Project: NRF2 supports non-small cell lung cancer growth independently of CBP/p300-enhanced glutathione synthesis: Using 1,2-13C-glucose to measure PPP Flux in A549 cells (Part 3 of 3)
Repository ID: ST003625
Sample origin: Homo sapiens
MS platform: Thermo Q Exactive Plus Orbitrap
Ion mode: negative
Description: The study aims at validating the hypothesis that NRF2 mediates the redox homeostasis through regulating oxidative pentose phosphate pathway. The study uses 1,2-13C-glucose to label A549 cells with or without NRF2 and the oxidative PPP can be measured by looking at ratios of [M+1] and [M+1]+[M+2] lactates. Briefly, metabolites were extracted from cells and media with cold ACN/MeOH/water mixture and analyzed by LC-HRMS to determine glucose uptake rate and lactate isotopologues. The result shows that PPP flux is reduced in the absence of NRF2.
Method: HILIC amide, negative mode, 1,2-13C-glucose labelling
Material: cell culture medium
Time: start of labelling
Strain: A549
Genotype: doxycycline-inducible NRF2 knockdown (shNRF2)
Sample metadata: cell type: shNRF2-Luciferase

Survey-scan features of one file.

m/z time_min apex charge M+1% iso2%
154.994 7.09 1.6e5 - - -
116.923 7.09 9.6e4 - - -
173.031 7.10 8.0e4 - - -
125.899 7.10 1.7e5 - - -
137.026 7.10 1.0e5 - - -
110.035 7.10 6.8e4 - - -
116.933 7.11 3.7e5 - - -
169.876 7.11 8.8e4 - - -
76.969 7.13 1.1e5 - - -
384.389 7.13 6.8e4 - - -
125.899 7.13 1.9e5 - - -
60.001 7.13 1.5e5 - - -
116.886 7.13 1.1e5 - - -
116.923 7.14 9.6e4 - - -
120.021 7.14 7.1e4 - - -
137.026 7.14 1.1e5 - - -
95.980 7.15 7.2e4 - - -
173.031 7.15 7.0e4 - - -
76.969 7.15 1.4e5 - - -
125.899 7.16 1.7e5 - - -
172.965 7.16 9.5e4 - - -
155.008 7.16 1.3e5 - - -
154.938 7.17 1.2e5 - - -
172.884 7.17 9.0e4 - - -
377.062 7.19 2.1e5 - - -
137.026 7.19 9.2e4 - - -
116.933 7.19 4.0e5 - - -
116.923 7.19 1.0e5 - - -
172.949 7.19 8.7e4 - - -
125.899 7.23 1.9e5 - - -
154.940 7.23 1.1e5 - - -
123.901 7.25 4.9e5 - - -
155.063 7.25 1.2e5 - - -
125.899 7.25 2.1e5 - - -
76.969 7.25 1.5e5 - - -
61.020 7.26 1.5e5 - - -
87.044 7.26 9.0e4 - - -
95.980 7.26 8.1e4 - - -
116.887 7.27 8.2e4 - - -
106.040 7.27 8.0e4 - - -
136.990 7.28 5.6e5 - - -
173.031 7.28 8.2e4 - - -
116.968 7.29 1.2e5 - - -
116.923 7.29 1.1e5 - - -
76.969 7.30 1.4e5 - - -
169.876 7.30 9.6e4 - - -
125.899 7.31 1.6e5 - - -
76.968 7.31 1.4e5 - - -
116.923 7.32 9.3e4 - - -
158.988 7.32 7.8e4 - - -
125.899 7.33 1.9e5 - - -
99.924 7.34 1.6e5 - - -
60.031 7.34 1.3e5 - - -
155.063 7.34 1.2e5 - - -
116.968 7.34 1.1e5 - - -
173.031 7.34 7.4e4 - - -
60.019 7.35 1.9e5 - - -
61.019 7.35 1.4e5 - - -
147.011 7.35 4.0e5 - - -
168.066 7.35 7.9e4 - - -
154.939 7.36 1.2e5 - - -
116.886 7.36 1.2e5 - - -
172.884 7.36 8.1e4 - - -
76.969 7.36 1.4e5 - - -
60.019 7.37 2.0e5 - - -
217.011 7.37 1.7e5 - - -
155.007 7.37 1.5e5 - - -
91.029 7.37 1.7e5 - - -
125.899 7.38 1.6e5 - - -
172.965 7.38 8.5e4 - - -
154.993 7.39 1.5e5 - - -
383.317 7.39 8.4e4 - - -
60.031 7.39 1.6e5 - - -
155.063 7.39 1.2e5 - - -
116.923 7.39 1.1e5 - - -
173.030 7.39 8.7e4 - - -
116.933 7.40 4.3e5 - - -
116.968 7.40 1.2e5 - - -
137.026 7.40 1.1e5 - - -
365.555 7.40 8.4e4 - - -
282.545 7.40 8.4e4 - - -
334.993 7.40 6.9e4 - - -
154.994 7.41 1.6e5 - - -
125.899 7.41 1.6e5 - - -
394.905 7.41 7.0e4 - - -
60.019 7.41 2.4e5 - - -
155.007 7.42 1.2e5 - - -
125.899 7.43 1.7e5 - - -
284.268 7.43 7.0e4 - - -
269.103 7.43 6.9e4 - - -
188.092 7.43 6.8e4 - - -
172.884 7.43 7.8e4 - - -
60.001 7.44 1.4e5 - - -
116.923 7.44 1.1e5 - - -
172.965 7.45 8.2e4 - - -
258.958 7.46 7.5e4 - - -
154.994 7.47 1.4e5 - - -
154.938 7.47 1.2e5 - - -
366.886 7.47 7.3e4 - - -
116.933 7.47 4.5e5 - - -
